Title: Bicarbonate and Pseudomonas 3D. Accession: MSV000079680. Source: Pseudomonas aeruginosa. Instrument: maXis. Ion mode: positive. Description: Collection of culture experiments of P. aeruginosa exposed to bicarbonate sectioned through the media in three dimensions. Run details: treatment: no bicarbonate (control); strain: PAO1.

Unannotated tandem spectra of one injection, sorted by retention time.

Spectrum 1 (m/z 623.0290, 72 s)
505.0228 100
368.7499 86
290.9330 72
301.1321 70
540.7946 69
341.2318 68
136.0673 65
578.0866 65
478.0111 62
558.7095 62
536.1267 60
540.0015 60
217.0906 59
553.4269 58
477.9764 56
524.1587 56
248.9755 53
559.0384 53
338.8493 50
323.1445 46
596.7399 46
413.9725 45
415.9810 45
342.8752 44
560.7505 44
426.0837 42
334.9382 38
393.9583 36
546.7276 36
556.8082 31

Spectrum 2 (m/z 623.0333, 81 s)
308.1193 100
253.8608 99
418.3440 85
540.0037 85
308.8804 81
269.9400 78
617.0961 75
623.0259 72
351.9672 71
393.9663 69
469.1523 63
200.8528 61
509.6748 61
340.9016 60
477.9833 60
558.9446 58
572.6561 57
455.9810 56
371.0132 54
575.1322 54
530.5128 53
475.9839 51
414.1830 50
447.9561 50
597.5270 50
536.1407 47
555.2054 47
558.0192 46
570.7169 46
415.9771 44
354.2195 43
320.8867 40
561.8102 40
395.9811 33

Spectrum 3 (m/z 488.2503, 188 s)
203.1029 100
258.1604 31
159.0928 23
204.1046 19
213.1425 18
241.1337 18
295.2184 16
94.0548 15
130.0642 15
289.9010 15
339.0216 15
271.0779 15
220.0383 14
186.1321 13
258.1998 13
447.2793 13
249.0981 13
219.8732 13
254.9104 13
183.1474 12
319.0664 12
187.0850 11
355.9127 11
132.0811 11
369.0671 11
390.7812 11
86.0899 11
227.0489 11
241.0388 11
405.0712 11
196.1063 10
376.8405 10
198.1296 10
205.1008 10
256.9264 10
382.8712 10

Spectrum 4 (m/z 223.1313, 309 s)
179.0607 100
152.0491 17
129.0465 16
149.0218 16
180.0645 13
197.0800 12
134.9473 10
147.0555 10
174.9686 10
128.0526 10
101.9500 9
131.0618 9
126.0384 9
110.9741 9
153.0568 9
207.0495 9
146.1386 9
84.9630 9
129.0668 9
134.0713 7
90.0443 7
121.0279 7
124.0889 7
180.9506 7
144.0483 7
120.0415 6
170.0655 6
93.0128 6
123.0768 6
136.0905 6
111.0457 6
209.0191 5

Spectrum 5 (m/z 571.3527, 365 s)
286.1808 100
287.1795 24
335.0368 17
336.2495 17
189.1708 17
286.2212 16
316.9502 16
417.9947 16
309.1497 15
283.1048 14
370.1142 14
163.0296 14
288.9305 14
221.1188 13
343.2289 13
495.0092 13
153.0920 13
339.1168 12
108.0458 12
373.1030 12
246.0909 11
533.1306 11
288.1843 11
377.2342 11
370.2366 11
379.0664 11
354.9646 11
386.8226 11
397.0342 11
470.8979 11
163.1108 11
534.6830 10
191.1086 10
286.3112 10
367.4308 10
370.8412 10

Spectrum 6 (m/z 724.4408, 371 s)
437.1942 100
438.2009 33
439.1925 21
437.2816 15
263.1255 14
454.1810 12
439.2169 12
257.0700 12
142.9722 11
394.1996 11
351.2096 11
119.0854 11
437.2669 11
164.9005 10
356.2017 10
628.2371 10
235.1319 10
618.5840 10
309.2023 9
281.2084 9
405.7558 9
350.3175 9
233.8990 8
544.4626 8
265.1705 8
453.1784 8
164.9338 8
307.2288 8
341.1590 8
411.4009 8
486.1952 8
583.1886 8
569.3983 8
708.3691 8
437.8875 7
508.9980 7

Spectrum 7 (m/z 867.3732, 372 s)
453.1697 100
454.1752 28
455.1668 15
438.1936 9
695.0065 9
99.0787 8
211.0883 8
452.0348 8
772.8303 8
437.1823 7
293.1721 7
437.2122 7
622.1991 7
375.1261 7
665.0322 7
323.1490 7
639.1412 7
420.0870 7
168.0372 7
506.1461 7
708.8939 7
299.1563 7
456.1732 6
539.6504 6
700.2830 6
766.8297 6
340.1542 6
455.7148 6
818.8070 6
865.5506 6
135.0194 6
337.1291 6
456.2072 6
768.1679 6
605.5678 6
710.0428 6

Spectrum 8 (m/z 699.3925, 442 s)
699.3938 100
407.2777 50
315.1049 38
184.0754 24
503.2500 18
553.3344 17
357.1855 12
333.1235 8
409.2804 6
164.9183 6
352.2435 6
194.0907 6
504.2495 6
381.3338 6
408.2766 6
341.1992 5
420.1351 5
364.1954 5
605.5520 5
153.1274 5
407.3317 5
419.0805 5
448.8025 5
209.1200 5
504.2789 5
436.8355 5
224.0161 5
319.2298 5
191.0674 5
605.4173 5
277.2093 5
639.8286 5
257.1304 5
194.1239 4
173.0991 4
314.8340 4

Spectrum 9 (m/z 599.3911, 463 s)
301.1415 100
321.2417 32
345.2449 22
396.9668 19
367.1716 16
323.2200 16
349.2329 16
95.0890 16
279.1918 16
302.1436 16
173.1226 15
320.2391 14
335.1313 14
322.1200 14
439.2484 14
510.2227 14
321.1076 14
135.1138 13
305.2337 13
559.3726 13
210.1964 13
214.0613 13
281.1682 13
301.2135 13
319.2158 13
322.2451 13
139.0070 12
375.2870 12
235.0890 12
300.2603 12
543.2385 12
438.2740 12
164.9131 12
180.8973 12
293.2000 12
595.3961 12

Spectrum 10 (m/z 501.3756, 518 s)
501.3748 100
263.2082 12
343.2238 11
95.0828 11
347.1162 10
369.2757 10
237.2263 10
130.0620 10
363.2879 10
440.1094 10
473.3622 9
365.2568 9
125.0714 9
287.1582 9
327.2801 9
356.1776 9
124.9336 9
219.1007 9
295.1046 9
223.9437 8
258.0609 8
348.2949 8
236.1469 8
498.4894 8
193.1936 8
209.0157 8
482.3611 8
142.9454 8
184.0840 8
335.1227 8
405.0815 8
451.0606 8
259.0837 7
351.9660 7
234.9327 7
341.2088 7

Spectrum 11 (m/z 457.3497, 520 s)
457.3498 100
151.1011 13
105.0663 12
352.1270 12
142.0938 12
302.8312 11
325.2557 11
141.0625 11
227.1083 11
206.1950 10
300.1908 10
373.2365 10
236.1473 9
228.2300 9
240.1011 9
173.0856 9
227.2042 9
231.2096 9
286.8422 9
203.0955 9
111.0791 8
207.1322 8
271.1100 8
308.0874 8
291.2116 8
418.2782 8
257.1872 7
265.0500 7
401.3503 7
370.2740 7
413.2888 7
215.1762 7
362.8756 7
398.1153 7
251.0905 6
263.2344 6

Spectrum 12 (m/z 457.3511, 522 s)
457.3491 100
415.2836 22
93.0741 20
216.1045 15
266.0705 14
121.0650 14
367.3577 14
437.1547 13
436.4900 13
107.0849 13
115.0761 13
116.0355 13
197.0312 13
214.1453 13
203.1551 13
347.1800 12
393.2166 12
164.0792 12
165.1248 12
177.1602 11
203.1126 11
233.1573 11
370.3430 11
210.0722 11
257.1012 11
237.1136 10
430.4148 10
205.0606 10
291.2321 10
455.3059 10
415.3160 10
343.2173 9
355.1288 9
375.3326 9
391.3623 9
455.3525 9

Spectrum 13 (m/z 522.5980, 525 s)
522.5963 100
264.2711 13
265.2776 10
212.0910 8
351.2478 8
115.9949 7
520.5858 7
200.9542 7
491.5124 7
307.2720 7
373.3447 7
257.1908 6
267.1256 6
100.1080 6
424.3254 6
221.1304 6
391.0521 6
135.0490 6
193.1169 6
148.9830 6
215.1065 6
489.3026 6
153.0870 6
251.1980 6
264.3163 6
271.3232 6
381.2986 6
385.2328 6
97.0999 5
184.0721 5
270.2764 5
278.2823 5
365.2429 5
250.0997 5
305.2822 5
361.2007 5

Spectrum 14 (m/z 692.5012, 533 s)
692.4991 100
375.2831 41
184.0719 40
336.2238 30
86.0752 30
278.8664 29
351.2628 29
125.1319 28
358.1699 27
342.9748 26
280.1491 25
298.1663 25
396.7371 25
377.3009 24
388.2586 24
321.2465 23
365.1290 23
411.2837 23
388.3487 23
405.3391 22
195.1165 22
325.0771 22
393.2448 22
551.5117 22
322.2698 22
417.2592 21
678.5649 21
267.1225 21
335.2607 21
181.1540 20
360.2910 20
407.3466 20
327.9326 20
349.1685 20
317.2120 20
363.2500 20

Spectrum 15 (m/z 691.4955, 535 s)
691.5021 100
363.2907 13
202.0349 13
241.1159 10
184.0749 10
689.4924 9
393.3117 9
133.0858 9
197.1291 9
377.3112 9
555.2335 8
311.0151 8
386.2010 8
307.2233 8
369.2387 8
362.2025 8
465.0624 8
390.2585 7
128.9924 7
169.0484 7
342.7685 7
590.4781 7
245.2229 7
307.0735 7
293.1658 7
322.1199 7
347.2804 7
676.0609 7
288.1897 7
292.0947 7
344.1979 7
301.1423 6
332.1466 6
664.9228 6
339.2520 6
629.0786 6

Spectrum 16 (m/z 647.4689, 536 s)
647.4731 100
289.1572 14
333.2736 11
114.0993 9
97.1016 9
336.1682 9
420.3171 8
339.2585 8
294.1768 8
347.3018 8
500.3556 8
487.6804 8
639.7009 8
337.2040 7
531.3084 7
320.2737 7
391.2674 7
301.3040 7
414.2144 7
284.8121 7
321.1317 7
373.2247 7
401.2982 7
265.2781 7
463.3268 7
645.4551 7
393.2634 6
588.3244 6
249.1694 6
301.1315 6
611.1342 6
319.3069 6
334.0722 6
342.1681 6
190.1008 6
321.2439 6

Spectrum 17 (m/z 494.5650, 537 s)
494.5621 100
402.8247 11
207.1378 11
476.3731 10
114.0929 9
169.0066 9
249.1851 9
215.1264 9
202.1107 9
123.0435 8
359.1288 8
395.8456 8
428.3137 8
121.0168 8
243.2807 8
254.9921 8
169.1566 8
244.2614 8
327.1546 8
355.0309 8
377.2523 8
391.3068 8
204.0710 7
491.9388 7
184.0733 7
259.8877 7
306.0843 7
242.2863 7
491.3053 7
227.1021 6
396.2412 6
111.0475 6
351.2544 6
321.2385 6
209.0705 6
443.3141 6

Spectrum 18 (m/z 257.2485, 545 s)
175.0629 100
147.0690 72
146.0607 31
186.0544 23
188.0698 21
130.0668 20
133.0547 16
77.0400 13
104.0542 12
255.1450 12
106.0651 11
93.0607 11
190.0875 11
125.1363 10
129.0804 10
138.1294 10
189.0769 10
160.0759 10
170.0707 10
143.9481 10
183.0665 9
128.0594 9
137.1360 9
174.1036 9
97.0646 9
184.0764 9
118.0679 9
236.9302 9
159.0766 9
47.9790 8
179.0889 8
176.1063 8
187.1066 8
165.0661 8
200.1041 8
109.1041 8

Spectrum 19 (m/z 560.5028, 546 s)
560.4996 100
301.2141 12
244.0820 9
302.2148 8
148.0868 7
420.3225 7
270.2766 6
503.3763 6
265.1445 6
125.0964 6
170.1617 6
264.2035 6
228.0264 6
109.1042 6
191.0921 6
342.1618 6
265.0863 5
417.3285 5
306.8160 5
209.1085 5
251.1553 5
363.2697 5
107.0851 5
281.1316 5
287.3110 5
339.2852 5
399.2990 5
458.1912 5
335.2607 5
311.2012 5
412.2438 5
548.2444 5
251.2360 5
277.2093 5
293.2545 5
451.3960 5

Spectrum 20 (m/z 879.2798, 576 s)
471.1053 100
473.1012 35
472.1078 25
474.1072 15
475.0995 5
172.1158 3
473.1800 3
283.9947 3
384.2539 3
301.2044 2
782.8007 2
286.3209 2
875.5377 2
308.0668 2
641.5220 2
360.9097 2
476.1007 2
471.3158 2
445.3512 2
329.0563 2
463.9397 2
441.7259 2
470.8067 2
159.0765 2
184.0744 2
268.0366 2
396.9047 2
436.1040 2
469.3177 2
221.1628 2
470.4359 2
471.8165 2
491.3491 2
742.5715 2
97.0626 2
549.3426 2

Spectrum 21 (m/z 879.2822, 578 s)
471.1063 100
473.1028 79
472.1071 23
474.1038 12
116.0517 9
283.9982 9
475.1018 9
305.9804 8
471.1622 8
172.1169 7
128.1425 5
617.5184 4
174.0758 4
351.2776 4
429.3396 4
331.3320 3
344.2200 3
173.1178 3
258.8383 3
353.8342 3
469.7940 3
423.0692 3
160.0383 3
690.6510 3
690.9807 3
225.1866 3
476.1053 3
489.4478 3
619.3200 3
175.0975 3
303.0912 3
331.1837 3
461.3362 3
322.0128 3
343.2176 3
386.1775 3

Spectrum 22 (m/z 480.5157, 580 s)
480.5201 100
429.3607 20
464.5210 18
257.2540 17
153.1290 16
390.3925 15
172.1198 14
478.4378 14
91.0526 14
230.2471 14
249.1860 13
124.1134 13
292.1154 13
427.3654 12
295.0888 12
133.0653 12
155.1427 12
338.3487 12
419.2393 12
101.0710 11
137.1338 11
196.0758 11
382.3554 11
387.3781 11
301.2222 11
319.0239 11
353.2067 11
359.1790 11
450.3367 11
196.7890 10
259.1137 10
405.2034 10
228.2426 10
268.3033 10
321.0900 10
97.0980 10

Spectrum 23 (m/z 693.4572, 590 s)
693.4620 100
549.4844 27
321.2375 27
184.0743 23
284.8136 22
691.4966 21
291.1925 17
690.5147 17
123.1235 15
186.0700 15
415.2487 15
419.7937 15
506.3540 15
266.3115 15
264.2686 14
270.0681 14
647.4548 14
263.2356 14
449.3762 14
519.3565 14
226.0919 13
235.0956 13
350.2622 13
355.1451 13
378.3090 13
101.0672 12
265.1224 12
552.5143 12
690.7684 12
139.0682 12
165.1254 12
213.1176 12
317.1738 12
399.9992 12
425.3303 12
435.2135 12

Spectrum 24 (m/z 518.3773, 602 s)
361.1923 100
515.3734 42
417.2560 40
124.0835 38
418.2592 34
125.0738 30
473.3248 29
109.1039 28
164.9970 28
305.1291 28
165.1145 26
238.1706 26
362.1883 25
391.1380 25
212.1052 24
472.0406 24
270.3144 23
473.3967 23
475.3371 23
175.1209 23
503.4018 22
180.1037 22
516.3677 22
420.7372 22
152.0923 21
350.2644 21
175.1551 21
461.3867 21
294.2690 21
305.1949 21
480.5518 21
179.1873 20
123.1186 20
164.1122 20
184.8888 20
109.1185 19

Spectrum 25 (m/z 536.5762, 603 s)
536.5770 100
264.2704 10
252.2648 9
281.2578 7
284.2918 7
495.3006 6
442.4112 6
520.5284 5
197.1540 5
149.1304 5
207.1696 5
91.0524 5
199.1042 5
297.2741 5
107.0911 5
318.2497 5
98.0962 5
287.3206 4
101.0768 4
168.8958 4
109.0999 4
135.0882 4
141.0910 4
255.1544 4
160.1261 4
473.4758 4
493.3911 4
285.2972 4
478.9543 4
282.2795 4
492.5504 4
289.7855 4
121.1001 4
383.8798 4
496.2918 4
534.6637 4

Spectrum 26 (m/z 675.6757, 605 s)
338.3404 100
303.3079 25
321.3175 24
339.3427 20
184.1732 19
616.4935 15
268.2602 14
263.7797 14
124.9449 14
379.2938 14
361.3058 13
128.1064 13
125.0960 13
282.2850 12
207.1207 12
98.1071 11
110.0736 11
278.2785 11
305.2552 11
163.1530 11
435.3069 11
97.0995 11
407.1772 11
628.3497 11
94.0642 10
125.1316 10
249.2574 10
363.3050 10
139.1131 10
182.1583 10
275.0846 10
336.2486 10
389.3376 10
391.3188 10
241.2402 10
362.2851 10

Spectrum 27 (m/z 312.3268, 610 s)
312.3265 100
188.0732 20
186.0544 17
268.2745 15
91.0560 13
201.1713 12
241.0992 12
258.2343 11
184.0738 11
116.1106 11
100.0742 10
130.0579 10
173.0545 10
175.0635 10
124.0890 9
213.1084 9
254.1301 9
296.1479 9
187.0958 9
224.1022 9
173.1304 9
190.1205 9
268.1500 9
135.1207 9
186.0803 9
256.1049 9
149.0922 9
172.0831 9
284.2964 9
297.1853 9
122.0668 9
303.2192 9
231.1284 8
160.0358 8
220.1679 8
260.2441 8

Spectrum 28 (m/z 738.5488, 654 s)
738.5492 100
578.5174 11
421.2236 7
694.5232 6
260.1649 6
189.1188 6
315.2786 6
347.2547 6
697.4913 6
653.4711 6
562.3667 6
735.4613 6
265.2222 6
288.2011 5
434.3174 5
157.0849 5
417.3934 5
570.2094 5
124.0892 5
280.2690 5
321.2039 5
617.5064 5
120.9710 5
341.2065 5
395.3329 5
515.3948 5
698.4786 5
207.1241 5
361.2728 5
404.3554 5
145.9970 5
184.0732 5
229.0752 5
370.2328 5
418.1857 5
549.3992 5

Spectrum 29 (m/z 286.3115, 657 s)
186.0560 100
175.0641 98
146.0579 53
147.0683 47
189.0806 40
174.0553 25
148.0891 24
214.0845 22
188.0710 20
200.0741 20
233.9139 19
190.0889 18
118.1176 18
176.0695 16
130.0721 15
173.0859 14
172.0764 14
183.0719 14
201.0811 13
284.2898 13
123.1188 13
134.0576 13
115.0527 13
170.0527 13
199.0960 13
202.1169 13
243.1635 13
184.0765 12
195.0776 12
228.8946 12
95.0851 12
202.9401 12
210.1502 12
145.1000 12
166.1611 12
191.1827 12

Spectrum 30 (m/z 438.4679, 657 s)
438.4679 100
242.2491 18
158.9613 12
109.1019 12
186.1807 11
260.1672 11
137.1360 11
215.2553 11
423.2247 11
310.1569 10
214.2096 10
163.1437 10
177.1287 10
249.2297 10
121.1002 10
151.1087 10
177.1896 10
213.0939 10
375.3541 10
160.0810 10
422.3500 10
234.1937 9
124.0823 9
136.8685 9
199.1465 9
241.1961 9
243.2503 9
375.3014 9
135.1114 9
302.2232 9
284.2931 9
99.0784 9
196.1174 9
225.0345 9
236.1171 9
159.1217 8

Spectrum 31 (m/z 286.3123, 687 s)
186.0567 100
175.0630 73
188.0744 24
146.0653 21
147.0672 21
176.0696 21
199.0617 20
119.0897 15
227.2257 13
198.0933 13
158.9239 13
148.0771 11
202.1086 11
175.1000 11
121.0915 10
93.0570 10
106.0570 10
240.2341 10
216.1003 10
220.8942 10
227.1508 10
133.1432 9
166.0946 9
244.1162 9
196.0952 9
200.0790 9
227.0909 9
243.1327 9
189.0708 9
226.0945 9
142.9556 9
91.0526 8
161.1316 8
217.0967 8
169.0822 8
173.0155 8

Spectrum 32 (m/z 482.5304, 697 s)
482.5315 100
255.2882 27
480.5552 23
258.2815 19
464.5232 17
286.3246 16
140.0707 15
226.2469 15
383.3588 14
257.1017 14
234.2334 14
240.1293 14
230.2500 13
231.1407 13
409.1139 13
133.0836 13
480.2481 13
251.1478 12
296.3329 12
83.0845 12
231.2797 12
254.2827 12
288.1168 12
367.4270 12
408.4669 12
107.9652 11
160.1127 11
480.3483 11
257.0667 11
383.1370 11
107.0851 10
187.1503 10
324.3609 10
172.1120 10
191.1196 10
240.8198 10

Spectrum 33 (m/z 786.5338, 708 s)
124.0877 100
125.0905 21
551.3395 18
663.4497 18
125.0759 16
123.0892 15
645.5669 13
431.0872 10
664.4600 10
725.5691 9
361.3174 9
561.3666 9
586.2585 9
143.1502 9
217.1050 9
242.8502 9
276.1539 9
308.2655 8
371.2462 8
735.5191 8
162.9049 8
360.7659 8
362.9250 8
365.3412 8
576.9443 8
783.6269 8
525.2099 8
688.5419 8
784.4807 8
195.0024 8
234.9606 8
278.8858 8
295.1495 8
445.3951 8
184.0753 7
649.5377 7

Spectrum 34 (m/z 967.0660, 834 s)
922.0195 100
923.0084 22
924.0282 14
828.6162 12
835.1462 11
195.0468 11
829.4060 11
922.1709 11
198.0425 11
727.5784 11
759.6384 10
736.2579 9
886.6689 9
389.0731 9
718.2257 9
339.2553 9
774.7349 8
792.5127 8
842.6826 8
778.1190 7
556.7280 7
324.8365 7
921.2827 7
779.1562 6
923.8547 6
920.5889 5
801.9304 5
